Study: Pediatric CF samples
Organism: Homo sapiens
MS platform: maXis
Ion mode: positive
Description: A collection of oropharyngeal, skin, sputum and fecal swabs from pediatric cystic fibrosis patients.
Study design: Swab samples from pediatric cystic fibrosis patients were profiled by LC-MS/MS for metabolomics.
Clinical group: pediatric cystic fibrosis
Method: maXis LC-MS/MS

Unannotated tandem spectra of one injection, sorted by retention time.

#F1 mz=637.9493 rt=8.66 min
115.0770 | 9 / 117.0906 | 6 / 155.0700 | 6 / 184.1226 | 5 / 214.1355 | 9 / 233.1704 | 6 / 243.1581 | 8 / 283.2611 | 6 / 289.2020 | 8 / 325.1982 | 100 / 337.1030 | 93 / 338.1107 | 19 / 382.3011 | 6 / 443.3549 | 7 / 445.2641 | 5 / 583.3994 | 5 / 635.2882 | 5 / 636.4315 | 5

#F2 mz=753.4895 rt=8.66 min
105.0622 | 6 / 133.0864 | 6 / 149.0973 | 9 / 188.1249 | 7 / 231.2080 | 7 / 245.1317 | 8 / 255.1711 | 7 / 271.2640 | 8 / 323.0886 | 10 / 337.1025 | 28 / 401.2875 | 15 / 409.3943 | 6 / 435.2046 | 7 / 436.2100 | 11 / 445.3030 | 9 / 751.4672 | 7 / 751.5057 | 12 / 753.4842 | 100

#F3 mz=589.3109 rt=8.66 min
117.0969 | 12 / 129.0504 | 10 / 133.0852 | 21 / 143.0347 | 12 / 189.0379 | 17 / 209.0556 | 42 / 245.1015 | 26 / 246.0997 | 12 / 265.1170 | 31 / 291.0392 | 11 / 295.1523 | 15 / 323.1411 | 41 / 379.2087 | 49 / 380.2044 | 18 / 397.2175 | 98 / 533.2518 | 42 / 587.4255 | 25 / 589.3063 | 100

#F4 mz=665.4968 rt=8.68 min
117.0933 | 31 / 135.1109 | 8 / 175.1320 | 29 / 233.1723 | 53 / 245.1037 | 10 / 291.2194 | 21 / 311.0070 | 10 / 325.1988 | 24 / 337.0703 | 8 / 337.1037 | 15 / 349.2579 | 11 / 365.1357 | 100 / 366.1385 | 23 / 465.3483 | 9 / 483.3563 | 8 / 484.4446 | 8 / 502.4499 | 19 / 663.4543 | 21

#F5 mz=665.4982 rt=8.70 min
115.0781 | 16 / 117.0903 | 57 / 118.0937 | 15 / 157.1215 | 28 / 175.1322 | 47 / 233.1764 | 53 / 291.2137 | 12 / 325.2007 | 43 / 337.0969 | 21 / 365.1342 | 100 / 366.1343 | 10 / 407.3059 | 10 / 413.3079 | 13 / 445.2760 | 16 / 447.2932 | 34 / 505.3338 | 13 / 563.3817 | 11 / 663.4414 | 19

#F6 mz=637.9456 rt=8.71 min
115.0746 | 22 / 116.0760 | 5 / 117.0933 | 5 / 233.1725 | 14 / 289.1983 | 6 / 299.3019 | 5 / 325.1297 | 6 / 325.1962 | 100 / 326.1986 | 11 / 337.1040 | 97 / 338.1053 | 19 / 394.2275 | 5 / 423.1996 | 5 / 443.3613 | 5 / 447.2928 | 7 / 459.2849 | 6 / 569.0853 | 5 / 635.4434 | 14

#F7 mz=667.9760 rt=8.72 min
115.0759 | 26 / 117.0930 | 94 / 137.1035 | 28 / 175.1319 | 100 / 186.1236 | 35 / 233.1747 | 93 / 234.1792 | 36 / 291.2135 | 52 / 325.1949 | 77 / 331.2062 | 45 / 349.2582 | 30 / 365.1347 | 91 / 366.1373 | 28 / 389.2521 | 35 / 447.2897 | 29 / 563.3750 | 43 / 665.4348 | 83 / 666.4300 | 62

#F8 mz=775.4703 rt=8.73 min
108.0870 | 5 / 184.0708 | 12 / 185.0806 | 5 / 211.1276 | 5 / 289.1892 | 5 / 291.2039 | 6 / 305.1982 | 5 / 337.1003 | 9 / 365.1337 | 6 / 379.2371 | 5 / 435.2094 | 11 / 439.1475 | 5 / 495.2615 | 5 / 631.4120 | 5 / 773.4285 | 7 / 773.5010 | 7 / 773.5414 | 9 / 775.4710 | 100

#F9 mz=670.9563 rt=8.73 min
117.0904 | 40 / 163.0772 | 16 / 175.1355 | 56 / 186.1228 | 43 / 222.8774 | 15 / 283.2678 | 21 / 291.2278 | 19 / 325.1985 | 15 / 331.2141 | 15 / 365.1347 | 39 / 366.1323 | 17 / 389.2488 | 33 / 429.2814 | 15 / 447.2921 | 24 / 551.3093 | 23 / 563.3884 | 20 / 669.3467 | 22 / 670.9543 | 100

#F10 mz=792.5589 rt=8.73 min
85.1018 | 11 / 89.0605 | 15 / 177.1080 | 10 / 184.0717 | 15 / 229.2160 | 16 / 231.0586 | 15 / 273.2410 | 19 / 337.1017 | 23 / 365.1398 | 11 / 445.3154 | 10 / 475.3097 | 10 / 551.3111 | 84 / 552.3130 | 30 / 635.3994 | 10 / 775.5276 | 38 / 776.5226 | 13 / 789.5277 | 100 / 790.5327 | 75

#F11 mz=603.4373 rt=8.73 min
133.0977 | 4 / 179.0663 | 7 / 193.1544 | 3 / 259.0346 | 18 / 261.1065 | 5 / 275.1227 | 3 / 315.0968 | 11 / 337.1031 | 6 / 365.1342 | 22 / 409.2653 | 4 / 443.1853 | 4 / 489.3069 | 3 / 499.2397 | 6 / 527.2329 | 7 / 545.2518 | 8 / 601.3110 | 17 / 601.3817 | 11 / 603.4436 | 100

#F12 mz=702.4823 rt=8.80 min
141.1631 | 5 / 175.1278 | 5 / 233.1737 | 14 / 273.2436 | 7 / 337.1014 | 7 / 338.1165 | 5 / 365.1386 | 7 / 415.2490 | 5 / 521.3464 | 4 / 563.3671 | 5 / 621.4323 | 5 / 667.4717 | 4 / 679.4729 | 4 / 687.4833 | 25 / 688.4802 | 10 / 699.4621 | 7 / 700.4606 | 6 / 702.4836 | 100

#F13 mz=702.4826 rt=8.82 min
117.0942 | 10 / 159.1358 | 9 / 163.0748 | 17 / 175.1328 | 12 / 233.1731 | 14 / 273.2409 | 10 / 337.1012 | 13 / 365.1395 | 19 / 367.0648 | 19 / 387.2398 | 14 / 423.1342 | 10 / 425.3157 | 13 / 447.3040 | 11 / 563.3816 | 13 / 687.4786 | 70 / 688.4899 | 10 / 699.4315 | 9 / 702.4781 | 100

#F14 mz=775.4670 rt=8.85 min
151.1125 | 7 / 184.0744 | 15 / 231.2069 | 8 / 281.1626 | 7 / 300.2939 | 14 / 337.0952 | 8 / 365.1433 | 11 / 366.1374 | 8 / 459.2849 | 7 / 463.3131 | 8 / 482.2946 | 7 / 596.5123 | 8 / 772.4515 | 8 / 772.5164 | 9 / 773.4003 | 8 / 773.4547 | 7 / 773.4955 | 7 / 775.4653 | 100

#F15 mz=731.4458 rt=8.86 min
193.1095 | 5 / 227.1287 | 6 / 230.1336 | 4 / 264.2420 | 5 / 297.2740 | 9 / 313.2329 | 5 / 335.2110 | 5 / 337.1051 | 18 / 339.1146 | 5 / 365.1451 | 8 / 492.3835 | 4 / 521.3452 | 4 / 538.2591 | 4 / 554.4437 | 8 / 728.4980 | 5 / 729.4525 | 10 / 729.5371 | 12 / 731.4424 | 100

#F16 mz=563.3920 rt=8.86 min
165.0871 | 8 / 175.1128 | 6 / 177.1248 | 6 / 205.1228 | 6 / 207.0983 | 27 / 207.1335 | 100 / 208.1387 | 16 / 209.1019 | 6 / 209.1587 | 8 / 239.0568 | 6 / 249.1414 | 13 / 251.1249 | 44 / 261.1439 | 7 / 267.1595 | 22 / 309.2784 | 11 / 325.2016 | 8 / 337.1151 | 6 / 461.2206 | 6

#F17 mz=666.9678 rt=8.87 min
97.0643 | 8 / 115.0759 | 22 / 117.0915 | 6 / 157.1225 | 7 / 173.1165 | 9 / 175.1362 | 5 / 185.1151 | 5 / 231.1575 | 5 / 233.1761 | 5 / 291.2203 | 6 / 325.1960 | 20 / 337.1038 | 12 / 357.2679 | 5 / 365.1355 | 27 / 366.1328 | 6 / 563.3722 | 5 / 650.6045 | 7 / 665.4367 | 100

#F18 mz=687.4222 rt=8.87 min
133.1139 | 3 / 195.1012 | 3 / 229.1441 | 4 / 233.1503 | 4 / 337.0528 | 3 / 337.1063 | 4 / 351.0621 | 3 / 357.2217 | 4 / 367.3087 | 3 / 371.2556 | 3 / 389.1649 | 5 / 393.2215 | 4 / 397.3906 | 3 / 477.2467 | 3 / 508.4405 | 3 / 666.6439 | 3 / 685.4531 | 8 / 687.4167 | 100

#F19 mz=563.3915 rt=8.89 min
165.0875 | 16 / 207.0996 | 11 / 207.1350 | 100 / 208.1397 | 18 / 215.1195 | 7 / 249.1410 | 6 / 251.1254 | 18 / 252.1272 | 4 / 266.1458 | 4 / 267.1540 | 15 / 309.2788 | 61 / 310.2779 | 8 / 563.3832 | 5

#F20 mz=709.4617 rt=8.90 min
123.1275 | 5 / 195.1208 | 5 / 227.1265 | 7 / 264.2035 | 5 / 323.0877 | 9 / 337.1041 | 12 / 357.2608 | 7 / 365.1334 | 100 / 366.1401 | 9 / 367.1501 | 7 / 389.3055 | 5 / 393.2167 | 5 / 401.2965 | 7 / 405.2591 | 7 / 706.3800 | 12 / 707.4028 | 20 / 707.4857 | 10 / 709.4597 | 60

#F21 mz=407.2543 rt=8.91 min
95.0470 | 5 / 107.0923 | 5 / 109.1013 | 7 / 110.1000 | 5 / 123.0739 | 6 / 136.9993 | 100 / 155.0111 | 6 / 159.1248 | 7 / 164.9942 | 95 / 189.1227 | 5 / 201.0143 | 7 / 221.0557 | 6 / 237.1653 | 5 / 283.2612 | 15 / 284.2642 | 15 / 291.0151 | 5 / 321.2250 | 6 / 351.2178 | 5

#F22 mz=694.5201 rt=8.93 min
115.0750 | 41 / 117.0918 | 85 / 175.1332 | 100 / 217.1768 | 14 / 233.1730 | 69 / 291.2176 | 59 / 309.2765 | 65 / 328.7567 | 23 / 331.2091 | 19 / 337.1063 | 66 / 349.2610 | 19 / 365.1313 | 19 / 389.2475 | 28 / 425.3087 | 16 / 505.3306 | 20 / 521.3493 | 18 / 621.4041 | 19 / 691.4738 | 16

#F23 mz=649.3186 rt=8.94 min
309.2758 | 12 / 313.0172 | 7 / 337.1029 | 100 / 338.1057 | 16 / 593.2532 | 5 / 649.3185 | 23

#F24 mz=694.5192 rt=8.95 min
115.0731 | 26 / 117.0915 | 100 / 118.0923 | 20 / 157.1225 | 19 / 175.1335 | 74 / 186.1242 | 21 / 204.1553 | 12 / 233.1722 | 90 / 234.1780 | 12 / 291.2172 | 36 / 309.2780 | 13 / 331.2044 | 13 / 337.1000 | 21 / 349.2534 | 13 / 407.2984 | 16 / 425.3103 | 19 / 563.3816 | 13 / 692.4484 | 14

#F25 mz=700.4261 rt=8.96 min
117.0900 | 27 / 175.1320 | 43 / 233.1736 | 46 / 321.0680 | 20 / 331.0499 | 19 / 349.0527 | 100 / 350.0677 | 18 / 351.0652 | 29 / 367.0680 | 65 / 368.0680 | 29 / 369.0809 | 19 / 389.2497 | 40 / 423.1354 | 28 / 447.2929 | 45 / 479.1856 | 27 / 505.3340 | 27 / 563.3708 | 35 / 679.4595 | 31

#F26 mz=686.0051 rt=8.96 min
117.0886 | 26 / 153.0777 | 27 / 175.1323 | 100 / 233.1701 | 67 / 271.2599 | 25 / 282.2766 | 31 / 291.2120 | 50 / 325.2154 | 30 / 337.0966 | 36 / 338.1117 | 29 / 349.2586 | 50 / 368.1283 | 25 / 389.2496 | 32 / 407.3072 | 32 / 425.3062 | 35 / 589.4413 | 28 / 598.4440 | 26 / 684.4823 | 27

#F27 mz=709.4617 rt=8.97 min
133.0885 | 5 / 279.0593 | 8 / 337.1076 | 7 / 357.2566 | 10 / 365.1336 | 100 / 366.1401 | 20 / 367.1373 | 5 / 706.3833 | 28 / 707.3985 | 36 / 709.4591 | 54

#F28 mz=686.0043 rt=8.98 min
87.0455 | 20 / 117.0927 | 44 / 157.1215 | 27 / 175.1305 | 100 / 176.1364 | 26 / 233.1720 | 72 / 291.2152 | 39 / 327.2289 | 17 / 337.1133 | 19 / 426.3133 | 19 / 447.2903 | 30 / 503.4668 | 30 / 523.2526 | 17 / 526.4471 | 30 / 563.3696 | 25 / 666.6258 | 16 / 683.4240 | 21 / 683.5262 | 22

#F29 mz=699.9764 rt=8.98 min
117.0904 | 28 / 175.1313 | 56 / 186.1223 | 49 / 233.1765 | 39 / 291.2156 | 23 / 349.0521 | 63 / 367.0663 | 71 / 389.2522 | 39 / 423.1291 | 83 / 425.1374 | 30 / 447.2907 | 52 / 479.1901 | 42 / 505.3345 | 32 / 563.3708 | 24 / 621.4229 | 25 / 679.4675 | 29 / 680.4542 | 23 / 699.9758 | 100

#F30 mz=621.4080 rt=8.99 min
101.0602 | 10 / 184.0693 | 13 / 211.0905 | 9 / 221.0890 | 14 / 239.0188 | 14 / 279.0646 | 11 / 285.0210 | 11 / 313.2371 | 15 / 317.1700 | 10 / 318.1822 | 9 / 323.1511 | 12 / 349.1723 | 9 / 357.2636 | 13 / 375.1942 | 9 / 535.3990 | 9 / 551.3152 | 10 / 619.4198 | 21 / 621.4049 | 100

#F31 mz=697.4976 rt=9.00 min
99.0811 | 21 / 117.0909 | 100 / 157.1250 | 36 / 175.1314 | 82 / 176.1342 | 20 / 186.1236 | 38 / 233.1746 | 86 / 291.2149 | 26 / 309.2247 | 17 / 349.2560 | 20 / 367.0594 | 19 / 371.2423 | 17 / 389.2480 | 34 / 407.3004 | 19 / 423.1271 | 19 / 447.2878 | 60 / 505.3400 | 20 / 563.3735 | 26

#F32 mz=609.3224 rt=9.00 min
181.0092 | 6 / 195.1210 | 7 / 309.2761 | 38 / 310.2798 | 11 / 321.1246 | 13 / 327.2255 | 72 / 328.2218 | 11 / 395.3666 | 11 / 413.3754 | 16 / 414.3733 | 9 / 479.2625 | 10 / 497.1964 | 9 / 507.2489 | 11 / 508.2550 | 8 / 553.2554 | 20 / 607.3551 | 6 / 607.4152 | 7 / 609.3226 | 100

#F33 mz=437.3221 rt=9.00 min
103.0519 | 7 / 109.1040 | 14 / 111.1280 | 7 / 117.0872 | 8 / 144.0912 | 7 / 149.1367 | 17 / 151.1085 | 8 / 161.0955 | 8 / 161.1370 | 10 / 185.1360 | 8 / 186.1000 | 7 / 199.1519 | 7 / 245.1850 | 7 / 254.2588 | 10 / 311.2794 | 8 / 418.3448 | 8 / 435.4319 | 7 / 437.3231 | 100

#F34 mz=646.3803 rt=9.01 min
193.0139 | 10 / 211.0202 | 13 / 221.0084 | 11 / 223.0233 | 24 / 241.1367 | 11 / 243.1951 | 10 / 244.2158 | 11 / 249.0025 | 22 / 266.9826 | 13 / 267.0126 | 46 / 295.0057 | 13 / 313.0182 | 66 / 314.0160 | 14 / 337.0982 | 40 / 643.3924 | 100 / 643.4753 | 23 / 644.3951 | 62 / 644.4598 | 24

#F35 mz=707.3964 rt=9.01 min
109.1028 | 6 / 149.0586 | 7 / 178.1215 | 6 / 195.1177 | 8 / 196.1233 | 5 / 337.1028 | 22 / 365.1358 | 83 / 365.2333 | 4 / 366.1344 | 19 / 377.3198 | 6 / 526.4380 | 5 / 649.3073 | 4 / 651.3403 | 5 / 687.4830 | 5 / 704.4396 | 7 / 705.3792 | 61 / 705.4594 | 21 / 707.3972 | 100

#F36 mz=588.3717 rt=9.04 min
165.0177 | 10 / 190.9977 | 17 / 209.0077 | 63 / 210.0104 | 5 / 227.0178 | 8 / 237.0024 | 100 / 238.0035 | 12 / 255.0118 | 71 / 256.0198 | 13 / 311.0764 | 10

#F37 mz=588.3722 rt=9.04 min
165.0154 | 7 / 190.9984 | 18 / 209.0072 | 60 / 210.0086 | 9 / 237.0014 | 100 / 238.0046 | 15 / 255.0124 | 58 / 256.0159 | 5 / 311.0742 | 10

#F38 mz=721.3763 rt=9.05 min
151.1083 | 6 / 307.1590 | 6 / 310.9963 | 7 / 313.0413 | 6 / 317.2092 | 6 / 337.1027 | 22 / 365.1410 | 6 / 367.0638 | 9 / 391.1265 | 6 / 484.3728 | 6 / 593.3316 | 5 / 621.3301 | 7 / 665.3124 | 5 / 701.4939 | 7 / 718.4616 | 7 / 719.4474 | 10 / 719.4965 | 9 / 721.3765 | 100

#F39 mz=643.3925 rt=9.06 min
125.1080 | 5 / 249.0006 | 8 / 267.0127 | 32 / 285.0243 | 7 / 297.2775 | 8 / 298.2775 | 6 / 313.0201 | 11 / 313.0443 | 8 / 314.0253 | 7 / 325.1947 | 6 / 326.2011 | 6 / 337.1064 | 22 / 365.1347 | 28 / 369.0805 | 10 / 369.2154 | 8 / 397.1499 | 9 / 641.4559 | 14 / 643.3891 | 100

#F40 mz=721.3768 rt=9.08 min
89.0550 | 9 / 117.0873 | 10 / 175.1418 | 8 / 207.1370 | 8 / 274.1174 | 7 / 297.0255 | 8 / 305.1773 | 6 / 337.1017 | 39 / 338.1125 | 12 / 365.1321 | 12 / 533.3049 | 8 / 545.3648 | 8 / 665.3112 | 16 / 717.4682 | 7 / 718.4520 | 10 / 719.4629 | 19 / 719.5428 | 7 / 721.3745 | 100

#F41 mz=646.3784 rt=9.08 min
175.1313 | 14 / 239.0193 | 18 / 249.0021 | 22 / 267.0113 | 93 / 268.0194 | 19 / 285.0209 | 74 / 311.0022 | 15 / 313.0161 | 79 / 337.1009 | 57 / 361.2289 | 13 / 365.1361 | 69 / 366.1369 | 13 / 369.0779 | 18 / 397.1436 | 17 / 499.2164 | 13 / 643.3904 | 100 / 643.4774 | 32 / 644.3951 | 61

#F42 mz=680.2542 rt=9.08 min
337.1042 | 52 / 338.1077 | 12 / 365.1350 | 100 / 366.1379 | 28

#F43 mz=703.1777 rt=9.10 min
175.1338 | 19 / 321.0553 | 19 / 337.0977 | 26 / 349.0576 | 22 / 351.0692 | 21 / 365.1368 | 100 / 367.0654 | 22 / 369.0786 | 36 / 423.1278 | 22 / 425.1418 | 33 / 426.1518 | 20 / 479.1930 | 28 / 611.3336 | 20 / 679.4563 | 18 / 687.4712 | 26 / 699.4618 | 27 / 701.4280 | 65 / 701.4827 | 45

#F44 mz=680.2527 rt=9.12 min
199.1281 | 5 / 337.1010 | 44 / 338.1085 | 6 / 339.1088 | 4 / 365.1345 | 100 / 366.1362 | 22 / 367.1428 | 4

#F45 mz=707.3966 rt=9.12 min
165.0909 | 7 / 227.1287 | 5 / 233.1870 | 5 / 317.0023 | 8 / 337.1028 | 19 / 365.1352 | 100 / 366.1396 | 22 / 367.1430 | 12 / 371.2381 | 6 / 377.3224 | 5 / 392.2332 | 5 / 649.3209 | 5 / 667.4836 | 5 / 680.4502 | 5 / 705.3774 | 26 / 705.4625 | 15 / 705.5932 | 5 / 707.3967 | 56

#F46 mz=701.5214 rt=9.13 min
157.1195 | 14 / 159.1301 | 16 / 175.1306 | 35 / 337.0989 | 39 / 338.1074 | 23 / 349.0445 | 18 / 367.0698 | 31 / 369.0871 | 22 / 423.1209 | 30 / 425.1389 | 44 / 483.3507 | 16 / 555.2778 | 15 / 616.4596 | 15 / 687.4922 | 26 / 698.4692 | 52 / 698.5363 | 14 / 698.9708 | 41 / 699.4742 | 100

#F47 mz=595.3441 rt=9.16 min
137.1301 | 1 / 165.0161 | 1 / 199.1339 | 1 / 239.0188 | 1 / 240.0227 | 1 / 257.0285 | 4 / 258.0349 | 3 / 259.0233 | 1 / 465.2051 | 5 / 466.2123 | 2 / 483.2147 | 2 / 484.2199 | 1 / 493.2698 | 2 / 521.2709 | 2 / 539.2783 | 12 / 540.2897 | 6 / 593.3362 | 2 / 595.3416 | 100

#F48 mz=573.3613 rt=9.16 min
139.0410 | 5 / 167.0288 | 5 / 183.0278 | 18 / 211.0239 | 19 / 239.0175 | 28 / 240.0145 | 4 / 257.0272 | 100 / 258.0335 | 7 / 259.0300 | 5 / 261.1103 | 5

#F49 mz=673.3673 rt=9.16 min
195.0990 | 2 / 281.1332 | 2 / 293.0276 | 9 / 305.1328 | 2 / 365.1336 | 3 / 407.2019 | 45 / 408.2004 | 11 / 409.2062 | 3 / 499.2341 | 3 / 543.2263 | 4 / 599.2911 | 4 / 617.3066 | 8 / 618.3203 | 3 / 670.4733 | 3 / 671.3885 | 2 / 671.4688 | 4 / 671.5126 | 2 / 673.3648 | 100

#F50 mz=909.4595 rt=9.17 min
595.3423 | 100 / 596.3486 | 30 / 597.3516 | 11

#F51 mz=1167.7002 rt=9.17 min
595.3433 | 100 / 595.4376 | 4 / 596.3456 | 33 / 597.3489 | 10

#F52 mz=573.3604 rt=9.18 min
153.0135 | 5 / 165.0194 | 18 / 167.0348 | 14 / 171.0302 | 82 / 183.0287 | 11 / 193.0088 | 6 / 198.1379 | 4 / 211.0234 | 24 / 227.0939 | 7 / 233.0803 | 7 / 239.0157 | 19 / 243.0128 | 17 / 257.0300 | 100 / 258.0315 | 10 / 261.0257 | 7 / 271.0816 | 6 / 337.1001 | 16 / 365.1356 | 8

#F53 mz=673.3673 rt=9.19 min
101.1163 | 3 / 165.0534 | 4 / 251.1338 | 5 / 277.0737 | 4 / 279.9930 | 4 / 293.0701 | 3 / 323.0754 | 4 / 379.2089 | 3 / 407.2015 | 58 / 408.2082 | 6 / 443.1917 | 3 / 487.1660 | 5 / 499.2343 | 6 / 543.2438 | 4 / 617.3024 | 21 / 618.2992 | 4 / 671.4769 | 7 / 673.3672 | 100

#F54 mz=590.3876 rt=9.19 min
165.0171 | 8 / 183.0274 | 9 / 190.9937 | 14 / 209.0073 | 27 / 211.0216 | 10 / 227.0158 | 9 / 236.9997 | 24 / 239.0181 | 16 / 255.0102 | 27 / 256.9921 | 6 / 257.0279 | 100 / 258.0325 | 17 / 259.0310 | 5 / 265.0683 | 8 / 313.0908 | 9 / 369.1546 | 5 / 481.1989 | 6 / 537.2648 | 8

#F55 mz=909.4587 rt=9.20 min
89.0608 | 7 / 109.0989 | 6 / 161.0942 | 8 / 161.1324 | 7 / 283.1785 | 6 / 293.2072 | 6 / 337.0996 | 6 / 407.2445 | 7 / 463.2720 | 6 / 581.3273 | 6 / 593.3326 | 18 / 594.3234 | 7 / 595.3411 | 100 / 596.3385 | 29 / 597.3447 | 6 / 673.3613 | 15 / 906.5262 | 8 / 907.6385 | 10

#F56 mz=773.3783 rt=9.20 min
143.0845 | 6 / 167.1127 | 7 / 179.1435 | 7 / 185.2085 | 8 / 231.1546 | 9 / 251.2021 | 7 / 269.1365 | 7 / 365.1297 | 9 / 412.2347 | 7 / 425.2346 | 7 / 448.2718 | 7 / 487.1789 | 7 / 499.2430 | 7 / 685.9724 | 7 / 699.3144 | 11 / 770.5596 | 8 / 771.4797 | 7 / 773.3831 | 100

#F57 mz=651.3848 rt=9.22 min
207.0050 | 16 / 232.9861 | 12 / 250.9906 | 12 / 260.9762 | 8 / 263.0688 | 4 / 278.9893 | 100 / 279.9929 | 11 / 296.9980 | 17 / 335.0470 | 15 / 337.1047 | 78 / 338.1050 | 13 / 339.1072 | 4 / 353.0614 | 16 / 419.1754 | 6

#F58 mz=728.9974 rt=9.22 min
117.0905 | 24 / 175.1314 | 27 / 186.1218 | 23 / 215.1462 | 24 / 233.1731 | 25 / 244.1659 | 19 / 291.2137 | 20 / 389.2518 | 27 / 447.2950 | 34 / 505.3347 | 14 / 563.3708 | 27 / 621.4337 | 15 / 679.4539 | 16 / 726.0250 | 16 / 726.4763 | 23 / 726.5175 | 21 / 727.4769 | 17 / 728.9954 | 100

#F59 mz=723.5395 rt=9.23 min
117.0903 | 82 / 157.1179 | 31 / 175.1314 | 100 / 186.1194 | 23 / 233.1740 | 85 / 234.1763 | 16 / 291.2124 | 30 / 331.2055 | 16 / 367.2673 | 23 / 389.2466 | 37 / 407.2953 | 18 / 447.2881 | 32 / 483.3521 | 15 / 505.3351 | 19 / 542.4434 | 25 / 563.3705 | 17 / 679.4575 | 19 / 721.3718 | 30

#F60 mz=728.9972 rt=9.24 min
117.0908 | 24 / 157.1057 | 12 / 175.1324 | 23 / 186.1224 | 15 / 215.1433 | 19 / 233.1740 | 30 / 244.1628 | 16 / 273.1823 | 13 / 331.2224 | 15 / 389.2477 | 29 / 447.2922 | 22 / 505.3314 | 19 / 563.3745 | 35 / 621.4133 | 24 / 679.4579 | 14 / 680.4572 | 11 / 726.4772 | 16 / 728.9960 | 100

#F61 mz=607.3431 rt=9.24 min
95.0835 | 9 / 109.1182 | 9 / 169.0164 | 9 / 215.1335 | 11 / 220.1034 | 10 / 223.0202 | 13 / 223.1409 | 9 / 287.2724 | 9 / 299.2697 | 9 / 479.2633 | 11 / 549.2538 | 17 / 551.2824 | 18 / 552.2844 | 12 / 604.5076 | 9 / 605.3282 | 14 / 605.3976 | 14 / 605.4363 | 19 / 607.3431 | 100

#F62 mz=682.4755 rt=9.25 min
175.1320 | 6 / 233.1743 | 4 / 271.0764 | 6 / 309.2746 | 7 / 337.1037 | 14 / 338.1060 | 4 / 365.1340 | 33 / 366.1370 | 16 / 367.1358 | 4 / 679.3999 | 100 / 680.4023 | 55

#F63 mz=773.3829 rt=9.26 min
89.0624 | 8 / 117.0874 | 10 / 135.1133 | 8 / 155.1084 | 8 / 177.1227 | 12 / 291.2362 | 9 / 296.2601 | 9 / 315.0921 | 12 / 325.2700 | 9 / 337.1114 | 12 / 463.2515 | 10 / 471.1633 | 10 / 717.3213 | 9 / 732.5962 | 9 / 769.4725 | 8 / 770.5135 | 16 / 771.5325 | 17 / 773.3823 | 100

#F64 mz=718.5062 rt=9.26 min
89.0620 | 12 / 117.0896 | 17 / 154.0854 | 14 / 157.1205 | 13 / 175.1331 | 47 / 186.1216 | 20 / 233.1717 | 20 / 389.2518 | 23 / 439.1174 | 14 / 447.2957 | 13 / 465.3435 | 13 / 483.3518 | 15 / 556.4525 | 100 / 557.4628 | 27 / 701.4965 | 25 / 715.4398 | 17 / 715.5452 | 15 / 716.4583 | 13

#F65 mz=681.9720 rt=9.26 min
159.1347 | 5 / 175.1309 | 4 / 197.0105 | 5 / 203.1300 | 7 / 337.1044 | 17 / 338.1005 | 4 / 365.1358 | 38 / 366.1381 | 5 / 679.4003 | 100 / 680.4080 | 53

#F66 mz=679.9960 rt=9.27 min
87.0434 | 6 / 101.0973 | 7 / 117.0902 | 11 / 157.1200 | 7 / 181.1211 | 7 / 215.0172 | 7 / 309.2770 | 8 / 337.1044 | 54 / 338.1101 | 14 / 339.1111 | 8 / 365.0854 | 6 / 365.1340 | 100 / 366.1380 | 36 / 367.1417 | 6 / 401.2085 | 7 / 662.6120 | 8 / 677.3822 | 13 / 678.3961 | 8

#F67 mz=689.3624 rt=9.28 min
169.0119 | 9 / 175.0851 | 6 / 177.1150 | 10 / 197.0067 | 13 / 233.0300 | 9 / 309.2831 | 9 / 321.1330 | 8 / 423.1907 | 8 / 425.1999 | 8 / 479.2619 | 73 / 480.2599 | 17 / 497.2679 | 23 / 498.2735 | 8 / 633.2888 | 9 / 634.2896 | 6 / 687.4268 | 15 / 687.4945 | 21 / 689.3593 | 100

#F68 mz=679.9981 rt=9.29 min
203.1272 | 11 / 215.1569 | 9 / 233.1731 | 14 / 271.0852 | 11 / 285.0913 | 9 / 292.2294 | 9 / 337.1024 | 84 / 365.1320 | 100 / 366.1364 | 47 / 367.1478 | 15 / 394.2531 | 9 / 465.3482 | 10 / 505.3394 | 9 / 509.3977 | 13 / 523.3622 | 11 / 677.3850 | 29 / 678.4023 | 16 / 678.4474 | 15

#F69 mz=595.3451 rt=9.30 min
107.0827 | 2 / 200.1357 | 3 / 239.1475 | 2 / 257.0274 | 2 / 258.0284 | 2 / 268.2727 | 2 / 309.2700 | 3 / 385.2711 | 2 / 465.2139 | 3 / 483.2272 | 3 / 521.2736 | 3 / 537.2597 | 2 / 539.2822 | 12 / 540.2769 | 7 / 541.2831 | 2 / 592.4066 | 2 / 593.3266 | 2 / 595.3448 | 100

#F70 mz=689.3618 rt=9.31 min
163.0739 | 14 / 169.0129 | 19 / 187.0242 | 13 / 197.0106 | 25 / 215.0176 | 12 / 337.1143 | 10 / 347.1498 | 10 / 395.2069 | 15 / 423.1996 | 24 / 479.2538 | 37 / 480.2621 | 15 / 497.2689 | 48 / 499.2854 | 10 / 545.2986 | 9 / 633.2950 | 15 / 687.4123 | 28 / 687.4890 | 42 / 689.3647 | 100

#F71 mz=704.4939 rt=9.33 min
117.0916 | 21 / 147.0772 | 10 / 157.1219 | 12 / 175.1319 | 29 / 273.1876 | 12 / 291.2224 | 9 / 313.2059 | 10 / 365.1312 | 13 / 389.2503 | 12 / 409.2690 | 10 / 540.4604 | 100 / 541.4694 | 21 / 542.4515 | 10 / 617.4711 | 10 / 701.3600 | 15 / 701.4569 | 19 / 702.3412 | 11 / 702.5067 | 27

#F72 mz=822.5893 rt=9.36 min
89.0280 | 10 / 127.1493 | 8 / 153.1231 | 11 / 215.1254 | 65 / 215.1670 | 9 / 277.2214 | 9 / 309.2780 | 100 / 310.2820 | 21 / 472.9706 | 9 / 477.3439 | 10 / 563.3600 | 8 / 611.9189 | 9 / 639.5322 | 10 / 819.4478 | 14 / 819.5222 | 12 / 820.5252 | 10 / 820.6166 | 11 / 822.5792 | 9

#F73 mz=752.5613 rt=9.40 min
117.0890 | 25 / 151.1136 | 16 / 157.1250 | 21 / 175.1321 | 100 / 233.1754 | 50 / 234.1821 | 15 / 261.7062 | 16 / 270.7046 | 16 / 291.2167 | 43 / 349.2578 | 21 / 407.3050 | 29 / 425.3122 | 19 / 442.3325 | 16 / 447.2908 | 28 / 465.3419 | 21 / 505.3362 | 16 / 563.3705 | 26 / 621.4152 | 22

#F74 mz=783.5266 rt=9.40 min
135.0460 | 10 / 184.0714 | 23 / 193.1202 | 9 / 195.1427 | 8 / 211.7869 | 10 / 234.1210 | 8 / 262.2509 | 9 / 281.2103 | 9 / 291.2393 | 12 / 466.2982 | 8 / 724.4055 | 10 / 779.5342 | 10 / 780.5271 | 20 / 780.5655 | 26 / 781.3788 | 9 / 781.5048 | 13 / 781.5665 | 12 / 783.5233 | 100
